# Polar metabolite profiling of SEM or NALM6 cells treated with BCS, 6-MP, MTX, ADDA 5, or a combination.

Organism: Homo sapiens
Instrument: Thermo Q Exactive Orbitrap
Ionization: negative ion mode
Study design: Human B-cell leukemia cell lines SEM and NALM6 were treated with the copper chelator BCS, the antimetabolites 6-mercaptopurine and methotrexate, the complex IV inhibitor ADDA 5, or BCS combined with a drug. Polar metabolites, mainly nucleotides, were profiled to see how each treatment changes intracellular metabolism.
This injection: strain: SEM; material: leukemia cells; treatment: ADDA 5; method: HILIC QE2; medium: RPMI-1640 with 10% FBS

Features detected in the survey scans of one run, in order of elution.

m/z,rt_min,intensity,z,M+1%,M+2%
258.875,4.31,7.6e5,-,-,-
127.973,4.31,7.5e5,-,-,-
394.763,4.33,2.8e6,-,-,-
306.846,4.33,1.0e6,-,-,-
123.010,4.33,3.2e6,-,-,-
232.986,4.33,2.9e6,-,-,-
258.999,4.33,2.2e6,-,-,-
82.996,4.33,2.1e6,-,-,-
215.988,4.33,1.6e6,-,-,-
128.965,4.33,1.5e6,-,-,-
335.016,4.33,1.3e6,-,-,-
257.947,4.33,1.0e6,-,-,-
205.983,4.33,1.0e6,-,-,-
126.991,4.33,8.8e5,-,-,-
109.042,4.33,7.8e5,-,-,-
184.024,4.36,2.2e6,-,-,-
212.018,4.36,2.1e6,-,-,-
218.991,4.36,1.0e6,-,-,-
395.941,4.38,1.6e6,-,-,-
395.174,4.40,3.3e6,-,-,-
307.004,4.40,3.2e6,-,-,-
307.127,4.40,1.5e6,-,-,-
230.996,4.40,1.0e6,-,-,-
174.003,4.41,2.3e6,-,-,-
794.939,4.41,1.9e6,-,-,-
183.972,4.41,1.6e6,-,-,-
364.992,4.41,1.5e6,-,-,-
306.962,4.41,1.3e6,-,-,-
258.027,4.41,9.5e5,-,-,-
288.975,4.41,6.0e5,-,-,-
261.974,4.43,2.1e6,-,-,-
153.990,4.43,1.8e6,-,-,-
106.042,4.43,1.5e6,-,-,-
259.969,4.45,3.1e6,-,-,-
394.754,4.45,3.0e6,-,-,-
259.966,4.45,2.5e6,-,-,-
625.951,4.47,3.1e6,-,-,-
258.095,4.47,2.9e6,-,-,-
277.944,4.47,2.8e6,-,-,-
395.181,4.47,2.4e6,-,-,-
398.956,4.47,2.3e6,-,-,-
277.996,4.48,2.0e6,-,-,-
258.012,4.48,1.3e6,-,-,-
227.000,4.48,1.0e6,-,-,-
227.011,4.48,9.9e5,-,-,-
257.955,4.50,1.8e6,-,-,-
475.003,4.50,3.2e6,-,-,-
136.005,4.50,1.8e6,-,-,-
257.939,4.50,1.4e6,-,-,-
410.960,4.50,8.0e5,-,-,-
257.943,4.53,8.9e5,-,-,-
310.977,4.55,1.1e6,-,-,-
289.983,4.55,9.9e5,-,-,-
129.021,4.58,2.5e6,-,-,-
261.990,4.58,1.6e6,-,-,-
257.947,4.58,1.2e6,-,-,-
230.079,4.58,8.2e5,-,-,-
395.171,4.59,3.2e6,-,-,-
164.019,4.60,2.2e6,-,-,-
153.990,4.60,2.1e6,-,-,-
82.996,4.60,1.9e6,-,-,-
139.030,4.60,1.5e6,-,-,-
394.754,4.62,3.4e6,-,-,-
140.992,4.62,2.7e6,-,-,-
207.983,4.62,2.5e6,-,-,-
257.951,4.62,2.2e6,-,-,-
80.965,4.62,1.4e6,-,-,-
429.937,4.62,1.4e6,-,-,-
475.003,4.62,1.2e6,-,-,-
272.002,4.62,1.1e6,-,-,-
310.985,4.62,9.7e5,-,-,-
200.975,4.62,8.9e5,-,-,-
246.985,4.64,2.0e6,-,-,-
258.008,4.65,3.4e6,-,-,-
182.011,4.65,3.4e6,-,-,-
174.003,4.65,3.1e6,-,-,-
260.969,4.65,2.9e6,-,-,-
184.024,4.65,2.4e6,-,-,-
189.980,4.65,2.1e6,-,-,-
173.008,4.65,2.1e6,-,-,-
176.985,4.65,2.0e6,-,-,-
138.943,4.65,1.4e6,-,-,-
242.005,4.65,1.4e6,-,-,-
263.972,4.65,9.3e5,-,-,-
246.969,4.65,9.3e5,-,-,-
164.990,4.67,3.5e6,-,-,-
198.003,4.67,2.8e6,-,-,-
212.018,4.67,2.6e6,-,-,-
244.008,4.67,1.3e6,-,-,-
140.052,4.67,1.2e6,-,-,-
288.975,4.67,1.1e6,-,-,-
275.013,4.67,1.1e6,-,-,-
286.972,4.67,1.1e6,-,-,-
289.983,4.67,9.2e5,-,-,-
230.996,4.69,1.9e6,-,-,-
294.960,4.69,1.2e6,-,-,-
98.743,4.70,3.6e6,-,-,-
87.884,4.70,2.7e6,-,-,-
215.988,4.70,2.2e6,-,-,-
198.015,4.70,2.0e6,-,-,-
155.968,4.70,1.9e6,-,-,-
76.748,4.70,1.5e6,-,-,-
167.006,4.70,1.5e6,-,-,-
382.947,4.70,1.3e6,-,-,-
321.985,4.70,1.1e6,-,-,-
260.089,4.70,1.1e6,-,-,-
260.097,4.70,1.1e6,-,-,-
259.097,4.72,1.3e6,-,-,-
257.951,4.74,1.5e6,-,-,-
258.016,4.74,9.7e5,-,-,-
261.213,4.76,3.4e6,-,-,-
228.952,4.77,3.0e6,-,-,-
232.986,4.77,2.9e6,-,-,-
232.994,4.77,2.6e6,-,-,-
129.021,4.77,2.5e6,-,-,-
154.998,4.77,2.2e6,-,-,-
138.944,4.77,1.9e6,-,-,-
277.996,4.77,1.7e6,-,-,-
154.995,4.77,1.3e6,-,-,-
241.974,4.79,2.0e6,-,-,-
247.977,4.79,1.6e6,-,-,-
229.999,4.79,1.6e6,-,-,-
274.000,4.79,1.5e6,-,-,-
257.943,4.79,1.3e6,-,-,-
302.015,4.79,7.6e5,-,-,-
259.998,4.81,1.1e6,-,-,-
106.042,4.82,2.5e6,-,-,-
259.970,4.84,2.3e6,-,-,-
230.996,4.84,1.6e6,-,-,-
305.979,4.84,1.4e6,-,-,-
259.964,4.84,1.3e6,-,-,-
234.970,4.86,3.3e6,-,-,-
121.001,4.86,2.8e6,-,-,-
228.997,4.86,2.5e6,-,-,-
225.998,4.86,2.4e6,-,-,-
234.985,4.86,2.3e6,-,-,-
214.996,4.86,2.2e6,-,-,-
139.024,4.86,2.2e6,-,-,-
243.985,4.86,1.9e6,-,-,-
87.996,4.86,1.1e6,-,-,-
76.748,4.86,9.8e5,-,-,-
154.982,4.89,1.9e6,-,-,-
258.999,4.89,1.8e6,-,-,-
229.017,4.89,1.8e6,-,-,-
241.974,4.89,1.3e6,-,-,-
259.872,4.89,8.2e5,-,-,-
139.030,4.91,1.1e6,-,-,-
380.986,4.91,9.4e5,-,-,-
257.936,4.91,9.3e5,-,-,-
274.000,4.93,2.9e6,-,-,-
335.017,4.93,2.9e6,-,-,-
410.960,4.93,2.0e6,-,-,-
261.974,4.94,2.7e6,-,-,-
174.100,4.94,1.3e6,-,-,-
309.993,4.94,6.6e5,-,-,-
395.008,4.96,2.0e6,-,-,-
229.999,4.96,7.4e5,-,-,-
259.965,4.98,2.5e6,-,-,-
259.867,4.98,1.1e6,-,-,-
235.978,4.99,2.7e6,-,-,-
205.975,4.99,2.4e6,-,-,-
492.932,4.99,2.2e6,-,-,-
154.997,4.99,2.1e6,-,-,-
243.990,4.99,2.0e6,-,-,-
307.126,4.99,1.4e6,-,-,-
261.990,4.99,1.3e6,-,-,-
310.977,4.99,1.3e6,-,-,-
140.992,4.99,1.2e6,-,-,-
174.016,4.99,1.1e6,-,-,-
395.756,4.99,9.1e5,-,-,-
364.992,5.00,3.3e6,-,-,-
394.931,5.00,3.3e6,-,-,-
398.956,5.00,2.9e6,-,-,-
261.219,5.00,9.7e5,-,-,-
286.972,5.00,7.7e5,-,-,-
112.988,5.01,3.3e6,-,-,-
173.008,5.01,2.2e6,-,-,-
168.047,5.01,2.2e6,-,-,-
141.986,5.01,1.6e6,-,-,-
242.005,5.01,1.1e6,-,-,-
246.969,5.01,9.9e5,-,-,-
321.985,5.01,8.0e5,-,-,-
306.967,5.03,3.4e6,-,-,-
259.966,5.03,2.2e6,-,-,-
257.955,5.03,3.0e6,-,-,-
262.988,5.03,2.8e6,-,-,-
189.980,5.03,2.3e6,-,-,-
246.985,5.03,2.2e6,-,-,-
214.996,5.03,2.2e6,-,-,-
243.985,5.03,1.7e6,-,-,-
228.009,5.03,1.7e6,-,-,-
207.983,5.06,2.4e6,-,-,-
178.993,5.06,2.3e6,-,-,-
139.031,5.06,1.6e6,-,-,-
176.019,5.06,1.1e6,-,-,-
261.974,5.08,3.5e6,1,28,-
200.014,5.08,2.4e6,-,-,-
108.005,5.08,2.1e6,-,-,-
164.019,5.08,2.0e6,-,-,-
151.995,5.08,1.7e6,-,-,-
140.052,5.08,1.1e6,-,-,-
262.983,5.10,1.2e6,-,-,-
243.991,5.10,1.2e6,-,-,-
307.004,5.11,3.6e6,-,-,-
307.000,5.11,2.8e6,-,-,-
260.968,5.11,2.7e6,-,-,-
395.168,5.11,2.7e6,-,-,-
492.932,5.11,1.7e6,-,-,-
292.965,5.11,1.2e6,-,-,-
229.894,5.11,1.0e6,-,-,-
261.213,5.12,3.3e6,-,-,-
395.016,5.12,1.4e6,-,-,-
255.235,5.12,5.2e5,-,-,-
475.003,5.13,1.1e6,-,-,-
82.996,5.15,1.9e6,-,-,-
352.981,5.18,1.5e6,-,-,-
154.996,5.18,1.2e6,-,-,-
197.978,5.18,1.1e6,-,-,-
258.088,5.20,3.1e6,-,-,-
321.985,5.20,2.7e6,-,-,-
395.007,5.20,2.6e6,-,-,-
244.007,5.20,1.7e6,-,-,-
427.940,5.20,7.8e5,-,-,-
246.969,5.22,5.0e5,-,-,-
394.923,5.23,2.4e6,-,-,-
200.985,5.23,1.4e6,-,-,-
233.977,5.23,1.3e6,-,-,-
310.977,5.23,1.3e6,-,-,-
241.974,5.23,1.2e6,-,-,-
259.998,5.23,1.2e6,-,-,-
410.960,5.23,1.1e6,-,-,-
275.013,5.23,1.0e6,-,-,-
288.974,5.23,8.4e5,-,-,-
259.873,5.23,7.1e5,-,-,-
258.008,5.25,2.3e6,-,-,-
215.988,5.25,1.4e6,-,-,-
398.967,5.27,2.9e6,-,-,-
398.956,5.27,2.6e6,-,-,-
492.932,5.27,2.3e6,-,-,-
364.991,5.27,1.9e6,-,-,-
274.000,5.27,1.9e6,-,-,-
243.985,5.27,1.3e6,-,-,-
124.988,5.27,2.7e6,-,-,-
257.955,5.27,1.9e6,-,-,-
139.031,5.27,1.7e6,-,-,-
108.005,5.27,1.6e6,-,-,-
263.972,5.27,1.5e6,-,-,-
201.997,5.27,1.3e6,-,-,-
305.978,5.27,1.1e6,-,-,-
139.987,5.30,2.8e6,-,-,-
182.010,5.30,2.3e6,-,-,-
229.999,5.30,2.0e6,-,-,-
151.995,5.30,1.6e6,-,-,-
189.980,5.30,1.6e6,-,-,-
242.005,5.30,1.2e6,-,-,-
202.014,5.30,1.1e6,-,-,-
309.993,5.30,1.0e6,-,-,-
259.970,5.32,3.2e6,-,-,-
234.970,5.32,2.5e6,-,-,-
247.977,5.32,2.3e6,-,-,-
262.983,5.32,1.8e6,-,-,-
260.969,5.32,1.7e6,-,-,-
230.996,5.32,1.5e6,-,-,-
199.991,5.32,9.6e5,-,-,-
234.977,5.32,9.6e5,-,-,-
229.895,5.32,8.0e5,-,-,-
394.753,5.35,3.4e6,-,-,-
395.168,5.35,3.2e6,-,-,-
154.998,5.35,2.7e6,-,-,-
307.125,5.35,1.8e6,-,-,-
394.915,5.35,1.6e6,-,-,-
310.986,5.35,5.1e5,-,-,-
258.871,5.37,5.7e5,-,-,-
272.002,5.37,4.4e5,-,-,-
258.096,5.37,2.1e6,-,-,-
213.982,5.37,1.6e6,-,-,-
197.978,5.37,1.2e6,-,-,-
138.943,5.37,8.8e5,-,-,-
80.965,5.37,6.7e5,-,-,-
258.016,5.37,6.4e5,-,-,-
174.019,5.37,4.9e5,-,-,-
229.959,5.40,2.8e6,-,-,-
258.008,5.40,1.7e6,-,-,-
380.986,5.40,3.5e5,-,-,-
123.996,5.45,2.5e6,-,-,-
259.966,5.45,8.8e5,-,-,-
305.970,5.46,3.2e6,-,-,-
426.938,5.46,2.7e6,-,-,-
395.023,5.46,1.3e6,-,-,-
306.847,5.46,1.3e6,-,-,-
259.963,5.46,1.2e6,-,-,-
274.000,5.46,1.1e6,-,-,-
242.005,5.46,8.4e5,-,-,-
229.959,5.47,3.3e6,-,-,-
257.959,5.47,3.1e6,-,-,-
394.923,5.47,2.0e6,-,-,-
230.080,5.47,7.0e5,-,-,-
261.212,5.49,3.5e6,-,-,-
277.996,5.49,3.2e6,1,17,-
277.975,5.49,2.9e6,-,-,-
307.009,5.49,1.3e6,-,-,-
345.000,5.49,7.2e5,-,-,-
226.009,5.49,3.6e6,-,-,-
258.004,5.49,2.9e6,-,-,-
228.997,5.49,2.5e6,-,-,-
139.024,5.49,2.4e6,-,-,-
206.991,5.49,2.3e6,-,-,-
258.999,5.49,2.1e6,-,-,-
121.001,5.49,2.1e6,-,-,-
184.024,5.49,1.9e6,-,-,-
138.969,5.49,1.9e6,-,-,-
241.974,5.49,1.9e6,-,-,-
200.014,5.49,1.8e6,-,-,-
198.015,5.49,1.7e6,-,-,-
168.047,5.49,1.7e6,-,-,-
176.985,5.49,1.6e6,-,-,-
259.095,5.49,1.0e6,-,-,-
395.008,5.51,2.5e6,-,-,-
307.129,5.51,2.2e6,-,-,-
258.008,5.52,3.1e6,-,-,-
795.941,5.52,2.8e6,-,-,-
138.992,5.52,2.4e6,-,-,-
395.015,5.52,2.3e6,-,-,-
88.106,5.52,2.1e6,-,-,-
259.970,5.52,2.0e6,-,-,-
140.052,5.52,2.0e6,-,-,-
234.985,5.52,2.0e6,-,-,-
200.985,5.52,1.9e6,-,-,-
108.005,5.52,1.8e6,-,-,-
76.748,5.52,1.6e6,-,-,-
227.012,5.52,1.4e6,-,-,-
263.972,5.52,1.0e6,-,-,-
260.096,5.52,9.8e5,-,-,-
246.969,5.52,8.1e5,-,-,-
177.003,5.52,7.4e5,-,-,-
398.967,5.56,3.5e6,-,-,-
243.990,5.56,2.4e6,-,-,-
310.977,5.56,1.5e6,-,-,-
258.024,5.56,9.4e5,-,-,-
257.943,5.56,6.1e5,-,-,-
286.971,5.56,4.3e5,-,-,-
154.998,5.57,2.6e6,-,-,-
275.013,5.57,2.1e6,-,-,-
152.985,5.57,2.0e6,-,-,-
244.007,5.57,1.7e6,-,-,-
230.995,5.57,1.5e6,-,-,-
153.948,5.57,1.5e6,-,-,-
178.988,5.57,1.4e6,-,-,-
164.019,5.57,1.2e6,-,-,-
154.049,5.57,1.2e6,-,-,-
228.009,5.57,1.1e6,-,-,-
202.014,5.57,9.7e5,-,-,-
83.991,5.57,6.5e5,-,-,-
213.983,5.59,2.0e6,-,-,-
261.990,5.59,1.5e6,-,-,-
153.989,5.59,1.2e6,-,-,-
274.000,5.59,1.2e6,-,-,-
184.962,5.59,1.1e6,-,-,-
242.005,5.59,8.7e5,-,-,-
82.996,5.61,8.8e5,-,-,-
258.012,5.63,1.0e6,-,-,-
426.955,5.63,9.3e5,-,-,-
642.949,5.63,8.8e5,-,-,-
124.988,5.64,2.0e6,-,-,-
352.981,5.64,1.1e6,-,-,-
108.005,5.64,1.1e6,-,-,-
233.978,5.64,8.0e5,-,-,-
257.939,5.64,7.1e5,-,-,-
260.969,5.66,1.3e6,-,-,-
335.016,5.66,1.2e6,-,-,-
229.999,5.66,9.8e5,-,-,-
305.979,5.66,8.1e5,-,-,-
255.235,5.66,4.2e5,-,-,-
395.169,5.66,3.4e6,-,-,-
475.002,5.66,2.1e6,-,-,-
306.840,5.66,1.3e6,-,-,-
247.977,5.66,1.3e6,-,-,-
345.000,5.66,9.5e5,-,-,-
230.077,5.66,5.5e5,-,-,-
395.938,5.71,2.9e6,-,-,-
394.916,5.71,1.8e6,-,-,-
259.966,5.71,1.5e6,-,-,-
395.023,5.71,1.1e6,-,-,-
395.031,5.71,1.1e6,-,-,-
625.951,5.74,3.6e6,-,-,-
641.945,5.74,3.5e6,1,24,-
228.997,5.74,1.9e6,-,-,-
257.955,5.74,1.8e6,-,-,-
475.002,5.74,1.6e6,-,-,-
410.959,5.74,1.4e6,-,-,-
307.022,5.74,3.6e5,-,-,-
256.974,5.76,2.8e6,-,-,-
241.974,5.76,1.5e6,-,-,-
229.016,5.76,9.7e5,-,-,-
309.993,5.76,6.7e5,-,-,-
262.977,5.76,5.9e5,-,-,-
225.998,5.78,2.0e6,-,-,-
395.015,5.78,1.5e6,-,-,-
307.125,5.78,1.3e6,-,-,-
260.969,5.78,1.1e6,-,-,-
